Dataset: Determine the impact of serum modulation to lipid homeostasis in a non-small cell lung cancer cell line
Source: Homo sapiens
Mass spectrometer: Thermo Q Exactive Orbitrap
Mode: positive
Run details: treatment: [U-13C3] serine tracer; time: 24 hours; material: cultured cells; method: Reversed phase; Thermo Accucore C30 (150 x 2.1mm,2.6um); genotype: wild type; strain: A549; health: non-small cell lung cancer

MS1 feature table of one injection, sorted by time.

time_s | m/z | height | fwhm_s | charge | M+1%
1260 | 591.532 | 1.2e5 | 6 | - | -
1260 | 733.554 | 1.2e5 | 32 | - | -
1260 | 586.577 | 1.0e5 | 7 | - | -
1260 | 814.688 | 9.3e4 | 16 | - | -
1260 | 453.239 | 8.2e4 | 8 | - | -
1260 | 822.673 | 1.6e5 | 20 | - | -
1260 | 551.483 | 1.2e5 | 53 | - | -
1260 | 390.111 | 7.8e4 | 4 | - | -
1261 | 768.671 | 4.3e5 | 9 | 1 | 47
1261 | 819.667 | 2.3e5 | 16 | 1 | 35
1261 | 664.650 | 1.2e5 | 5 | - | -
1261 | 662.644 | 1.0e5 | 6 | - | -
1261 | 661.538 | 8.9e4 | 8 | - | -
1262 | 624.629 | 2.2e5 | 8 | - | -
1262 | 625.632 | 1.7e5 | 6 | - | -
1262 | 656.582 | 5.3e5 | 8 | - | -
1262 | 626.635 | 5.0e5 | 5 | 1 | 34
1265 | 510.479 | 8.6e4 | 119 | - | -
1265 | 895.697 | 8.5e4 | 21 | - | -
1265 | 533.541 | 3.3e5 | 28 | 1 | 41
1266 | 549.416 | 1.2e5 | 22 | - | -
1266 | 1026.793 | 4.3e5 | 5 | 2 | 139
1266 | 748.790 | 2.6e5 | 9 | 1 | 52
1266 | 826.713 | 9.8e4 | 4 | 1 | 56
1266 | 731.763 | 8.7e4 | 6 | - | -
1267 | 1026.291 | 1.9e5 | 5 | - | -
1267 | 894.695 | 1.8e5 | 15 | - | -
1267 | 650.635 | 2.5e5 | 6 | 1 | 38
1267 | 688.621 | 1.7e5 | 6 | 1 | 55
1267 | 786.636 | 1.3e5 | 11 | 1 | 69
1268 | 666.640 | 4.5e5 | 5 | 1 | 54
1268 | 660.617 | 1.4e5 | 6 | 1 | 45
1268 | 619.621 | 1.0e5 | 8 | - | -
1268 | 584.561 | 8.6e4 | 12 | - | -
1269 | 556.531 | 6.1e5 | 6 | 1 | 31
1269 | 638.636 | 3.6e5 | 6 | 1 | 40
1269 | 621.628 | 1.6e5 | 7 | 1 | 41
1269 | 561.486 | 1.6e5 | 7 | 1 | 46
1269 | 283.263 | 1.6e5 | 8 | - | -
1269 | 620.624 | 1.5e5 | 5 | - | -
1269 | 816.650 | 8.7e4 | 16 | - | -
1269 | 636.629 | 5.0e5 | 6 | 1 | 54
1269 | 1142.367 | 1.4e5 | 6 | - | -
1270 | 1143.367 | 1.6e5 | 6 | 1 | 90
1270 | 618.618 | 2.1e5 | 8 | - | -
1270 | 658.611 | 1.8e5 | 6 | 1 | 50
1270 | 1304.384 | 1.5e5 | 5 | 1 | 103
1270 | 526.501 | 1.2e5 | 102 | - | -
1270 | 823.676 | 9.3e4 | 20 | - | -
1270 | 1318.380 | 8.5e4 | 4 | - | -
1272 | 812.698 | 4.2e5 | 6 | 1 | 42
1272 | 817.655 | 2.3e5 | 8 | - | -
1272 | 339.289 | 1.8e5 | 5 | - | -
1272 | 624.592 | 1.5e5 | 6 | 1 | 41
1272 | 629.548 | 7.8e4 | 6 | - | -
1272 | 598.576 | 1.0e5 | 6 | - | -
1272 | 1319.376 | 8.9e4 | 4 | 1 | 89
1272 | 603.534 | 7.8e4 | 6 | - | -
1273 | 581.633 | 8.3e4 | 4 | - | -
1273 | 517.509 | 1.4e5 | 26 | - | -
1274 | 856.723 | 2.8e5 | 6 | 1 | 59
1274 | 878.705 | 1.4e5 | 5 | 1 | 52
1275 | 1063.802 | 3.6e5 | 6 | 2 | 140
1275 | 1063.301 | 1.6e5 | 6 | - | -
1275 | 685.435 | 9.3e4 | 163 | - | -
1275 | 634.650 | 1.2e5 | 5 | - | -
1275 | 840.698 | 1.0e5 | 9 | - | -
1276 | 694.634 | 4.7e5 | 8 | 1 | 45
1276 | 934.880 | 4.0e5 | 5 | 1 | 51
1276 | 630.332 | 1.5e5 | 76 | - | -
1276 | 520.396 | 8.3e4 | 18 | - | -
1276 | 327.141 | 7.7e4 | 29 | - | -
1276 | 841.703 | 1.3e5 | 11 | 1 | 62
1276 | 922.725 | 7.9e4 | 25 | - | -
1277 | 880.759 | 8.4e4 | 8 | - | -
1277 | 670.637 | 1.5e5 | 6 | 1 | 60
1277 | 610.661 | 1.2e5 | 4 | - | -
1277 | 591.225 | 8.0e4 | 22 | - | -
1278 | 684.613 | 6.1e5 | 10 | 1 | 42
1278 | 341.305 | 3.9e5 | 6 | 1 | 27
1278 | 884.710 | 2.2e5 | 21 | 1 | 59
1278 | 587.584 | 1.5e5 | 5 | 1 | 35
1278 | 689.568 | 1.1e5 | 9 | - | -
1278 | 813.683 | 8.0e4 | 25 | - | -
1279 | 607.566 | 6.2e5 | 6 | 1 | 41
1279 | 673.574 | 3.3e5 | 9 | 1 | 46
1279 | 633.582 | 1.2e5 | 8 | - | -
1279 | 663.531 | 1.0e5 | 6 | 1 | 51
1279 | 678.666 | 3.8e5 | 6 | 1 | 39
1279 | 369.336 | 2.2e5 | 5 | - | -
1279 | 676.660 | 2.1e5 | 6 | - | -
1279 | 660.656 | 1.2e5 | 6 | 1 | 56
1279 | 1230.116 | 1.1e5 | 5 | 1 | 100
1279 | 856.679 | 1.1e5 | 8 | 1 | 74
1279 | 658.649 | 8.9e4 | 5 | - | -
1279 | 960.895 | 8.6e4 | 11 | - | -
1280 | 626.608 | 4.0e5 | 7 | 1 | 44
1280 | 609.582 | 3.7e5 | 6 | 1 | 40
1280 | 1188.106 | 3.0e5 | 4 | 1 | 68
1280 | 621.522 | 2.9e5 | 6 | 1 | 37
